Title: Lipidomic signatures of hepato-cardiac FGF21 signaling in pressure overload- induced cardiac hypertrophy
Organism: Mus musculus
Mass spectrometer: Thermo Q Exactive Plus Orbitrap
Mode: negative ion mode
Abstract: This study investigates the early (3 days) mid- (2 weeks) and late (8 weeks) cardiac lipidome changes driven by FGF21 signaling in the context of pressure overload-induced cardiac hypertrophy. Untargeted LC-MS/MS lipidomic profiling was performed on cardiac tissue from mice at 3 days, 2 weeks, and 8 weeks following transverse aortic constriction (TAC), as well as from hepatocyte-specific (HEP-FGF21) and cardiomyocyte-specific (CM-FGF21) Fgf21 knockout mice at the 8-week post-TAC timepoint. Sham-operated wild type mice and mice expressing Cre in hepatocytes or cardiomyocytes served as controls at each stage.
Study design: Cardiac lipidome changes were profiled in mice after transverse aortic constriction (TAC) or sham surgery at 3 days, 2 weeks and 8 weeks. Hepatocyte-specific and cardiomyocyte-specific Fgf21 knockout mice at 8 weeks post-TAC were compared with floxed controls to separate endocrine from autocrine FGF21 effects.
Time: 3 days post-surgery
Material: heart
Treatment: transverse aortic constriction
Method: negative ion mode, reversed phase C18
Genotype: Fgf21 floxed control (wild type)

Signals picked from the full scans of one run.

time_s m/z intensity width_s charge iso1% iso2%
746 245.004 8.2e4 3 - - -
747 844.587 6.3e4 13 1 53 -
748 301.956 1.2e5 38 - - -
748 507.028 6.0e4 80 - - -
749 1233.736 6.6e4 21 - - -
750 289.012 8.6e4 66 - - -
750 358.848 8.2e4 45 - - -
750 243.914 7.3e4 47 - - -
753 334.824 6.8e4 33 - - -
754 359.846 1.6e5 43 - - -
754 183.916 7.7e4 40 - - -
754 230.988 6.7e4 15 - - -
754 208.984 6.3e4 160 - - -
755 882.625 1.8e5 18 1 58 -
755 212.997 8.6e4 19 - - -
756 197.856 8.3e4 32 - - -
756 183.855 7.6e4 24 - - -
756 245.004 7.2e4 9 - - -
759 729.565 2.0e5 14 - - -
759 245.004 7.8e4 7 - - -
759 283.782 9.2e4 31 - - -
760 324.795 6.5e4 39 - - -
760 348.819 6.2e4 36 - - -
761 908.640 7.2e4 23 - - -
761 730.568 6.1e4 14 - - -
762 803.581 1.1e5 16 - - -
764 802.577 1.6e5 14 - - -
764 402.881 1.2e5 31 - - -
765 161.912 1.0e5 35 - - -
765 322.798 1.0e5 37 - - -
765 245.004 8.0e4 8 - - -
765 349.817 1.4e5 39 - - -
766 202.856 2.5e5 35 - - -
766 446.804 7.1e4 29 - - -
767 229.861 1.7e5 32 - - -
767 221.829 7.4e4 20 - - -
768 219.832 2.0e5 38 - - -
768 216.846 1.1e5 34 - - -
768 288.904 6.1e4 36 - - -
771 340.941 7.5e4 36 - - -
771 240.990 7.0e4 167 - - -
772 277.875 1.2e5 38 - - -
772 260.899 8.9e4 34 - - -
772 244.917 6.2e4 39 - - -
772 456.833 7.1e4 36 - - -
772 230.988 6.7e4 11 - - -
774 220.887 1.6e5 10 - - -
774 212.997 8.8e4 12 - - -
774 222.884 8.6e4 7 - - -
774 320.998 7.1e4 41 - - -
774 171.006 6.3e4 164 - - -
776 800.627 1.4e5 10 - - -
776 256.906 1.5e5 32 - - -
776 245.004 6.8e4 7 - - -
777 244.897 1.3e5 20 - - -
777 190.858 1.0e5 24 - - -
777 227.907 8.0e4 35 - - -
777 230.988 7.4e4 12 - - -
777 171.884 5.9e4 20 - - -
777 243.899 1.4e5 30 - - -
777 217.878 1.2e5 32 - - -
777 321.018 7.7e4 106 - - -
777 226.909 5.9e4 37 - - -
778 704.546 9.0e4 7 - - -
778 801.630 8.2e4 9 - - -
778 626.529 7.9e4 9 - - -
778 914.605 7.2e4 8 1 75 -
779 805.646 2.3e5 12 1 57 -
779 200.119 1.3e5 158 - - -
779 467.034 6.3e4 18 - - -
779 367.004 5.9e4 47 - - -
779 216.992 7.8e4 300 - - -
779 192.855 6.5e4 32 - - -
779 287.013 6.5e4 29 - - -
780 243.953 1.2e5 42 - - -
780 283.001 1.2e5 234 - - -
780 335.014 6.7e4 44 - - -
780 573.037 6.3e4 20 - - -
780 565.012 6.3e4 33 - - -
781 812.583 1.3e5 6 1 46 -
781 714.545 1.0e5 9 1 46 -
781 447.008 6.4e4 22 - - -
781 665.044 6.3e4 21 - - -
781 883.628 6.1e4 14 - - -
782 844.481 2.4e5 7 1 57 -
782 892.487 1.7e5 7 - - -
782 331.003 7.9e4 28 - - -
782 615.046 6.8e4 133 - - -
782 193.086 6.7e4 43 - - -
782 245.004 7.8e4 7 - - -
782 190.887 6.5e4 145 - - -
782 916.645 6.5e4 3 - - -
782 445.032 6.2e4 60 - - -
783 884.641 1.8e5 13 1 62 -
783 371.015 1.0e5 186 - - -
783 812.544 1.0e5 7 - - -
783 890.630 9.6e4 11 1 54 -
783 160.891 9.2e4 92 - - -
783 760.566 8.3e4 7 - - -
783 533.042 7.5e4 22 - - -
